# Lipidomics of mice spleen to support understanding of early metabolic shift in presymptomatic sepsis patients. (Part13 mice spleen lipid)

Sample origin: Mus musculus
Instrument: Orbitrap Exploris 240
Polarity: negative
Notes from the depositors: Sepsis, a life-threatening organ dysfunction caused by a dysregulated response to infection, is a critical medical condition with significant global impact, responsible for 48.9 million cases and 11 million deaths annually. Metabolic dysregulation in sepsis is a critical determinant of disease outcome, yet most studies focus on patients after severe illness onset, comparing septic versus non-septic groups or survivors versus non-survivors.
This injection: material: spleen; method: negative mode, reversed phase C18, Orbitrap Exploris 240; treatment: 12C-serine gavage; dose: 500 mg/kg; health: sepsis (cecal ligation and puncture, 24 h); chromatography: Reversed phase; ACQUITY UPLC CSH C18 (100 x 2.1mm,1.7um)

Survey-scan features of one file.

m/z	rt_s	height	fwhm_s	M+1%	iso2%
1102.067	421	5.4e5	11	79	103
1112.096	421	3.4e5	11	88	90
1030.168	421	2.6e5	11	89	84
876.575	422	1.1e6	11	55	19
879.124	422	8.6e5	33	53	31
1081.166	422	4.4e5	12	90	-
221.842	422	4.9e5	19	-	-
856.510	424	5.1e5	8	53	17
918.481	424	3.9e5	8	45	16
207.837	424	3.2e5	17	-	-
892.085	424	2.7e5	20	75	-
205.840	425	3.0e5	19	-	-
836.581	426	4.3e5	9	55	-
902.591	426	3.6e5	9	58	-
871.184	427	2.8e5	9	78	-
888.059	429	1.1e6	8	65	63
920.165	430	3.9e5	9	-	-
958.098	430	3.8e5	9	-	-
907.505	430	2.9e5	8	30	-
1000.130	430	2.9e5	18	-	-
844.531	430	1.0e6	8	45	13
937.177	430	3.9e5	10	77	-
957.102	430	3.7e5	10	-	-
974.488	430	3.3e5	8	47	-
894.088	430	2.9e5	18	-	-
916.146	431	2.6e6	9	73	57
859.198	431	8.5e5	8	76	77
886.060	431	8.2e5	8	70	-
933.135	431	4.5e5	10	81	65
930.199	431	4.1e5	9	83	58
766.515	431	3.8e5	8	46	37
922.171	431	3.5e5	10	37	24
966.124	431	2.8e5	5	-	-
999.129	431	2.6e5	18	-	-
863.162	431	2.1e6	7	73	66
815.232	431	8.9e5	7	72	61
906.502	431	6.0e5	8	-	-
854.138	431	4.0e5	9	-	-
901.246	431	3.8e5	8	66	46
855.133	431	3.7e5	9	71	47
